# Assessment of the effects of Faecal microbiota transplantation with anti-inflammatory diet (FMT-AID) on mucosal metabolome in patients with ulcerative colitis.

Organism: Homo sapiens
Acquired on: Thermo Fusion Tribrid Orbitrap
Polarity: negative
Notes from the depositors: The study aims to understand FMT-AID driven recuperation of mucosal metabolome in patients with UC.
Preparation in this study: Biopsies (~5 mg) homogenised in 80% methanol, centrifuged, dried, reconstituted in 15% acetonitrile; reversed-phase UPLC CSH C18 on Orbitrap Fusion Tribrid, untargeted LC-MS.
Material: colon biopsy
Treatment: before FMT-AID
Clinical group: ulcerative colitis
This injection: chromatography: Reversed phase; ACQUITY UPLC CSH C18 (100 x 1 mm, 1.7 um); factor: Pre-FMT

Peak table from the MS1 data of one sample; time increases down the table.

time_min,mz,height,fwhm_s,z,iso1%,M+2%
0.41,259.8561,5.8e3,14,-,-,-
0.41,439.8145,5.4e3,14,-,-,-
0.44,261.8511,6.0e4,20,1,11,-
0.44,359.8710,2.1e4,23,-,-,-
0.44,329.8386,1.8e4,20,-,-,-
0.44,443.8654,1.3e4,20,-,-,-
0.44,488.8287,1.3e4,16,-,-,-
0.44,268.8685,1.2e4,21,-,-,-
0.44,247.9237,1.1e4,25,-,-,-
0.44,350.8584,1.1e4,14,-,-,-
0.44,117.9357,8.9e3,25,-,-,-
0.44,241.8999,8.1e3,18,-,-,-
0.44,117.9189,6.8e3,11,-,-,-
0.44,220.8492,4.8e3,12,-,-,-
0.47,225.8974,7.9e4,21,-,-,-
0.47,365.8839,6.1e4,21,-,-,-
0.47,246.8866,4.6e4,21,-,-,-
0.47,197.9024,4.3e4,21,-,-,-
0.47,134.8945,4.0e4,14,-,-,-
0.47,229.8743,3.1e4,21,-,-,-
0.47,291.8838,2.7e4,21,-,-,-
0.47,227.8944,2.4e4,21,-,-,-
0.47,116.9143,1.2e4,16,-,-,-
0.50,91.0135,2.7e4,12,-,-,-
0.50,101.9336,2.4e4,18,-,-,-
0.50,145.9235,2.0e4,18,-,-,-
0.50,113.9261,1.2e4,16,-,-,-
0.50,142.9289,1.0e4,12,-,-,-
0.53,198.9227,4.0e4,7,-,-,-
0.53,272.1254,1.6e4,7,-,-,-
0.53,254.9170,1.5e4,11,-,-,-
0.56,446.9027,3.8e4,7,-,-,-
0.56,396.8868,3.1e4,7,-,-,-
0.58,157.0117,5.6e4,9,-,-,-
0.61,309.0791,7.7e4,7,-,-,-
0.61,145.0981,4.3e4,9,-,-,-
0.64,223.0460,2.6e4,11,-,-,-
0.67,141.0150,7.8e4,7,-,-,-
0.67,387.1160,7.4e4,14,-,-,-
0.67,132.0262,5.9e4,7,-,-,-
0.67,225.0548,3.9e4,9,-,-,-
0.70,372.1155,5.8e4,5,-,-,-
0.73,386.1306,7.9e4,7,-,-,-
0.73,131.0349,7.0e4,12,-,-,-
0.73,250.0933,6.5e4,7,-,-,-
0.73,163.0183,6.4e4,7,-,-,-
0.73,272.0542,4.4e4,7,-,-,-
0.73,177.0405,3.2e4,30,-,-,-
0.76,252.0550,5.2e4,7,-,-,-
0.76,293.0281,5.0e4,9,-,-,-
0.76,251.9892,3.9e4,11,-,-,-
0.76,239.0345,2.8e4,12,-,-,-
0.76,145.0141,2.8e4,11,-,-,-
0.76,231.0276,2.7e4,30,-,-,-
0.76,196.0286,2.4e4,26,-,-,-
0.79,259.0142,7.9e4,9,-,-,-
0.79,85.0293,7.8e4,25,-,-,-
0.79,430.1204,6.7e4,7,-,-,-
0.79,412.1095,6.6e4,7,-,-,-
0.79,220.0827,6.6e4,9,-,-,-
0.79,346.0546,6.5e4,25,-,-,-
0.79,290.0996,6.4e4,5,-,-,-
0.79,133.0141,6.0e4,12,-,-,-
0.79,176.0564,5.6e4,16,-,-,-
0.79,199.0013,5.5e4,69,-,-,-
0.79,331.0550,5.4e4,12,-,-,-
0.79,72.9929,5.2e4,14,-,-,-
0.79,303.0490,5.1e4,7,-,-,-
0.79,217.0120,4.8e4,7,-,-,-
0.79,259.0670,4.5e4,28,-,-,-
0.79,263.0175,4.3e4,9,-,-,-
0.79,387.0540,4.1e4,11,-,-,-
0.79,259.0293,3.8e4,19,-,-,-
0.79,132.8678,3.6e4,7,-,-,-
0.79,83.0137,3.3e4,16,-,-,-
0.79,537.0631,3.2e4,7,-,-,-
0.79,350.0319,3.1e4,9,-,-,-
0.79,286.0335,2.8e4,16,-,-,-
0.79,251.0522,2.8e4,12,-,-,-
0.82,330.0598,7.5e4,21,-,-,-
0.82,480.1125,6.9e4,9,-,-,-
0.82,387.0813,6.9e4,26,-,-,-
0.82,258.0387,4.8e4,12,-,-,-
0.82,179.0197,4.1e4,11,-,-,-
0.82,269.0545,3.8e4,7,-,-,-
0.82,500.1262,3.8e4,18,-,-,-
0.82,248.0412,3.3e4,7,-,-,-
0.82,418.1129,2.7e4,12,-,-,-
0.82,342.0711,1.8e4,9,-,-,-
0.85,365.0490,7.6e4,14,-,-,-
0.85,534.1344,5.3e4,5,-,-,-
0.85,202.9962,4.6e4,7,-,-,-
0.85,356.9888,4.1e4,14,-,-,-
0.85,371.0467,3.4e4,7,-,-,-
0.85,628.0894,3.3e4,7,-,-,-
0.85,389.0574,2.9e4,7,-,-,-
0.85,172.9856,2.0e4,9,-,-,-
0.85,518.1370,1.8e4,14,-,-,-
0.88,291.0125,6.3e4,12,-,-,-
0.88,414.0210,6.1e4,18,-,-,-
